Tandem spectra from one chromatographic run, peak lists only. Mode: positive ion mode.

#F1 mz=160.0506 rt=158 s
83.9790 = 16%; 89.9799 = 6%;
92.9864 = 24%; 98.9418 = 7%;
103.0211 = 6%; 111.9949 = 13%;
112.9607 = 12%; 115.0237 = 17%;
117.0258 = 11%; 130.0363 = 100%;
130.9726 = 11%; 131.0406 = 20%;
132.0501 = 12%; 142.0368 = 7%;
143.0452 = 24%; 148.9874 = 10%;
158.0335 = 6%; 160.0502 = 17%

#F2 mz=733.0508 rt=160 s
115.0054 = 12%; 130.9733 = 21%;
148.9856 = 14%; 166.9987 = 9%;
377.0069 = 25%; 386.0166 = 5%;
397.0211 = 5%; 602.0213 = 6%;
622.0283 = 64%; 623.0332 = 9%;
644.0110 = 100%; 645.0118 = 13%

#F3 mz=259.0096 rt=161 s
98.9417 = 33%; 112.9586 = 9%;
116.9561 = 7%; 118.9719 = 7%;
130.9725 = 100%; 134.9671 = 5%;
144.0732 = 5%; 146.9965 = 5%;
148.9856 = 61%; 158.9991 = 6%;
166.9559 = 4%; 166.9975 = 16%;
177.0152 = 4%; 184.9654 = 6%;
197.1078 = 9%

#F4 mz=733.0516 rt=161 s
115.0045 = 7%; 130.9727 = 25%;
148.9852 = 14%; 166.9997 = 8%;
377.0078 = 32%; 386.0137 = 6%;
397.0199 = 5%; 602.0241 = 4%;
622.0286 = 58%; 623.0331 = 11%;
641.0035 = 5%; 644.0107 = 100%;
645.0132 = 14%

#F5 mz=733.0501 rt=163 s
115.0059 = 10%; 130.9729 = 24%;
148.9859 = 19%; 166.9980 = 11%;
377.0085 = 35%; 386.0083 = 5%;
602.0209 = 8%; 622.0281 = 67%;
623.0366 = 10%; 644.0110 = 100%;
645.0107 = 9%

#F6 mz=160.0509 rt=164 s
82.9437 = 7%; 83.9795 = 10%;
92.9853 = 42%; 98.9438 = 10%;
100.9577 = 5%; 103.0217 = 9%;
111.9960 = 9%; 115.0242 = 9%;
116.0219 = 5%; 117.0270 = 7%;
130.0366 = 100%; 130.9716 = 9%;
131.0415 = 13%; 132.0522 = 23%;
142.0372 = 5%; 143.0452 = 19%;
158.0338 = 6%; 160.0496 = 22%

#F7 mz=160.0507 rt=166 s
82.9448 = 8%; 83.9794 = 10%;
92.9860 = 36%; 98.9403 = 5%;
98.9858 = 5%; 111.9978 = 12%;
112.9598 = 12%; 115.0236 = 14%;
117.0266 = 10%; 121.0019 = 5%;
130.0360 = 100%; 130.9719 = 14%;
131.0390 = 9%; 132.0538 = 17%;
143.0464 = 15%; 148.9868 = 5%;
158.0345 = 5%; 160.0502 = 26%

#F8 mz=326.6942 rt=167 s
70.0267 = 34%; 72.0422 = 17%;
86.0607 = 23%; 130.0219 = 39%;
130.9727 = 10%; 147.0492 = 54%;
148.9835 = 9%; 169.1098 = 55%;
183.1264 = 9%; 185.1418 = 47%;
197.1061 = 13%; 205.0173 = 14%;
209.0419 = 12%; 213.1383 = 24%;
227.0843 = 32%; 244.1111 = 100%;
245.1170 = 9%; 310.2005 = 9%

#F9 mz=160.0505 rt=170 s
82.9444 = 7%; 83.9784 = 15%;
92.9862 = 46%; 98.9407 = 6%;
98.9865 = 7%; 103.0206 = 8%;
111.9976 = 10%; 112.9600 = 10%;
115.0236 = 16%; 117.0264 = 17%;
130.0365 = 100%; 130.9742 = 9%;
131.0396 = 14%; 132.0528 = 26%;
143.0461 = 21%; 148.9882 = 7%;
158.0347 = 5%; 160.0505 = 22%

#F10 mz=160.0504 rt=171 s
74.9719 = 10%; 82.9451 = 11%;
83.9802 = 5%; 92.9864 = 37%;
98.9417 = 5%; 103.0230 = 10%;
111.9962 = 9%; 112.9610 = 5%;
115.0231 = 18%; 117.0264 = 10%;
130.0365 = 100%; 130.9734 = 8%;
131.0408 = 11%; 132.0527 = 15%;
142.0351 = 7%; 143.0470 = 20%;
158.0355 = 8%; 160.0506 = 27%

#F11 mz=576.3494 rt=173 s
110.0387 = 24%; 116.0400 = 22%;
130.9745 = 5%; 138.0381 = 5%;
166.9547 = 5%; 178.1107 = 13%;
183.1269 = 52%; 211.1250 = 80%;
212.1264 = 10%; 223.1366 = 100%;
224.1382 = 14%; 229.1387 = 13%;
251.1332 = 71%; 252.1345 = 14%;
326.1965 = 31%; 327.1967 = 7%;
461.2793 = 11%; 576.3464 = 16%

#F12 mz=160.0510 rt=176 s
83.9794 = 8%; 92.9862 = 29%;
98.9416 = 7%; 98.9863 = 8%;
111.9964 = 8%; 112.9596 = 6%;
115.0238 = 13%; 117.0249 = 8%;
120.0258 = 7%; 130.0361 = 100%;
130.9729 = 7%; 131.0412 = 11%;
132.0530 = 19%; 142.0381 = 10%;
143.0444 = 27%; 148.9841 = 7%;
158.0332 = 9%; 160.0509 = 32%

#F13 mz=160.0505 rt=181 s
82.9443 = 14%; 83.9789 = 13%;
92.9855 = 36%; 98.9419 = 11%;
98.9869 = 7%; 101.9909 = 7%;
103.0202 = 8%; 111.9955 = 9%;
115.0237 = 23%; 117.0276 = 16%;
130.0354 = 100%; 130.9751 = 7%;
131.0392 = 10%; 132.0522 = 22%;
142.0373 = 10%; 143.0469 = 16%;
148.9857 = 7%; 160.0500 = 32%

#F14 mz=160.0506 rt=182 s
83.9794 = 7%; 92.9862 = 31%;
98.9435 = 5%; 98.9869 = 5%;
103.0212 = 6%; 111.9974 = 14%;
112.9597 = 10%; 115.0238 = 21%;
117.0278 = 8%; 120.0251 = 4%;
121.0037 = 8%; 130.0364 = 100%;
130.9721 = 8%; 131.0434 = 10%;
132.0526 = 21%; 143.0460 = 22%;
158.0322 = 6%; 160.0506 = 24%

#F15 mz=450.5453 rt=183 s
98.9417 = 13%; 116.9563 = 12%;
130.9720 = 100%; 148.9861 = 53%;
166.9527 = 12%; 166.9980 = 29%;
187.0057 = 68%; 197.1069 = 10%;
205.0193 = 44%; 209.0091 = 11%;
211.1236 = 12%; 223.0311 = 54%;
377.0026 = 16%

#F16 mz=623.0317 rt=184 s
289.9301 = 6%; 331.9425 = 11%;
351.9507 = 9%; 353.9465 = 6%;
393.9624 = 19%; 395.9575 = 5%;
413.9696 = 12%; 415.9660 = 13%;
455.9824 = 19%; 457.9781 = 6%;
475.9894 = 22%; 477.9848 = 37%;
540.0037 = 100%; 541.0063 = 9%;
558.0145 = 33%; 623.0310 = 90%

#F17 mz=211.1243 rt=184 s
70.0264 = 42%; 72.0058 = 11%;
86.0606 = 21%; 98.0263 = 54%;
109.0425 = 7%; 114.0606 = 39%;
122.9936 = 21%; 127.0580 = 8%;
130.9750 = 10%; 134.9944 = 15%;
138.1000 = 59%; 140.1174 = 8%;
148.9882 = 11%; 153.0382 = 19%;
154.0483 = 100%; 155.1284 = 11%;
183.1271 = 29%; 211.1238 = 65%

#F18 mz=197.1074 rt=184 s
70.0265 = 44%; 72.0424 = 10%;
98.0270 = 29%; 100.0414 = 17%;
106.9761 = 6%; 111.9957 = 9%;
124.0825 = 48%; 124.9896 = 11%;
126.0495 = 6%; 132.9308 = 11%;
136.9908 = 6%; 141.1108 = 17%;
153.0402 = 16%; 154.0474 = 100%;
155.0500 = 11%; 169.1096 = 42%;
180.0799 = 8%; 197.1067 = 39%

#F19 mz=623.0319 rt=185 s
269.9221 = 4%; 289.9296 = 7%;
290.9150 = 5%; 331.9423 = 12%;
351.9496 = 9%; 353.9453 = 5%;
393.9638 = 22%; 413.9706 = 15%;
415.9647 = 14%; 455.9823 = 19%;
457.9771 = 7%; 475.9901 = 23%;
477.9845 = 36%; 540.0035 = 100%;
541.0051 = 9%; 558.0154 = 31%;
623.0320 = 89%

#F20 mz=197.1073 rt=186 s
70.0267 = 57%; 72.0435 = 11%;
92.9854 = 10%; 98.0262 = 41%;
98.9407 = 6%; 124.0827 = 47%;
124.9896 = 9%; 126.0506 = 5%;
132.9307 = 8%; 137.0405 = 6%;
141.1134 = 15%; 150.9422 = 7%;
153.0396 = 19%; 154.0476 = 100%;
155.0522 = 10%; 169.1088 = 29%;
180.0785 = 6%; 197.1075 = 36%

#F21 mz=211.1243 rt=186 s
70.0266 = 61%; 72.0066 = 9%;
86.0610 = 31%; 92.9861 = 9%;
98.0263 = 76%; 110.0276 = 8%;
114.0612 = 44%; 122.9946 = 16%;
130.9730 = 15%; 134.9972 = 9%;
138.1004 = 61%; 153.0416 = 14%;
154.0487 = 100%; 155.0534 = 9%;
155.1282 = 27%; 183.1266 = 31%;
197.1094 = 10%; 211.1250 = 76%

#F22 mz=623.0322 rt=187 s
289.9286 = 6%; 290.9137 = 5%;
331.9425 = 12%; 351.9511 = 8%;
353.9464 = 4%; 373.9552 = 4%;
393.9633 = 22%; 413.9696 = 13%;
415.9668 = 13%; 455.9823 = 18%;
457.9782 = 7%; 475.9896 = 20%;
477.9852 = 36%; 540.0035 = 100%;
541.0062 = 10%; 558.0148 = 32%;
623.0313 = 92%

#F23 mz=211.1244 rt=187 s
70.0263 = 62%; 86.0608 = 17%;
98.0267 = 63%; 111.9957 = 13%;
112.9579 = 8%; 114.0598 = 27%;
122.9936 = 24%; 127.0574 = 13%;
130.9719 = 15%; 134.9955 = 12%;
138.1002 = 60%; 153.0388 = 12%;
154.0477 = 100%; 155.0513 = 12%;
155.1282 = 26%; 161.0150 = 9%;
183.1266 = 25%; 211.1250 = 85%

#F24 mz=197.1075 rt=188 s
70.0265 = 60%; 72.0427 = 14%;
92.9865 = 6%; 98.0259 = 59%;
100.0424 = 10%; 111.9980 = 8%;
124.0828 = 61%; 124.9898 = 12%;
125.0846 = 9%; 130.9728 = 9%;
132.9294 = 15%; 141.1114 = 16%;
149.0825 = 6%; 150.9445 = 8%;
153.0397 = 17%; 154.0473 = 100%;
169.1100 = 28%; 197.1071 = 36%

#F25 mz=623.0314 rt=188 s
269.9232 = 5%; 289.9300 = 8%;
290.9131 = 5%; 331.9427 = 13%;
351.9494 = 10%; 353.9468 = 5%;
373.9563 = 5%; 393.9620 = 26%;
413.9700 = 16%; 415.9655 = 17%;
455.9816 = 21%; 457.9788 = 7%;
475.9885 = 24%; 477.9846 = 43%;
540.0039 = 100%; 541.0059 = 11%;
558.0144 = 36%; 623.0312 = 90%

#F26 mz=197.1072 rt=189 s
70.0268 = 67%; 72.0433 = 19%;
72.8989 = 8%; 98.0269 = 56%;
98.9429 = 11%; 100.0426 = 19%;
111.9959 = 9%; 124.0823 = 50%;
124.9881 = 11%; 125.0835 = 7%;
126.0499 = 11%; 141.1114 = 17%;
150.9424 = 10%; 153.0410 = 30%;
154.0470 = 100%; 155.0553 = 9%;
169.1092 = 55%; 197.1074 = 40%

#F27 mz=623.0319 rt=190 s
125.9627 = 5%; 287.9345 = 5%;
289.9298 = 7%; 290.9140 = 6%;
331.9419 = 11%; 351.9496 = 9%;
353.9473 = 5%; 393.9624 = 24%;
413.9700 = 14%; 415.9665 = 13%;
455.9831 = 21%; 457.9776 = 6%;
475.9888 = 22%; 477.9844 = 37%;
540.0039 = 100%; 541.0065 = 10%;
558.0148 = 32%; 623.0319 = 85%

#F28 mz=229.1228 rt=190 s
98.9413 = 14%; 98.9690 = 10%;
104.9809 = 13%; 106.9751 = 21%;
116.9825 = 35%; 122.9931 = 25%;
124.9886 = 35%; 130.9738 = 17%;
134.9946 = 51%; 136.9909 = 47%;
143.0009 = 9%; 146.9980 = 8%;
155.0036 = 27%; 161.0161 = 15%;
173.0160 = 18%; 181.0800 = 12%;
209.0434 = 22%; 229.1218 = 100%

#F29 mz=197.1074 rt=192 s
70.0262 = 38%; 72.0419 = 15%;
98.0264 = 34%; 98.9416 = 9%;
100.0423 = 19%; 111.9952 = 9%;
124.0824 = 59%; 124.9887 = 10%;
126.0523 = 9%; 130.9732 = 8%;
141.1109 = 20%; 152.0806 = 7%;
153.0404 = 26%; 154.0479 = 100%;
155.0038 = 6%; 169.1093 = 39%;
180.0773 = 8%; 197.1077 = 49%

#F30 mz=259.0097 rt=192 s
92.9847 = 5%; 98.9431 = 19%;
100.9584 = 9%; 112.9599 = 10%;
116.9554 = 8%; 118.9727 = 7%;
124.9862 = 4%; 130.9724 = 100%;
132.9313 = 5%; 136.9942 = 4%;
148.9854 = 63%; 158.9979 = 7%;
166.9540 = 8%; 166.9985 = 33%;
168.9422 = 4%; 177.0137 = 6%;
184.9679 = 6%; 197.1084 = 5%

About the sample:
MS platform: impact HD
Sample: run type: pooled QC
Study: Human Skin Microbiome Isolates
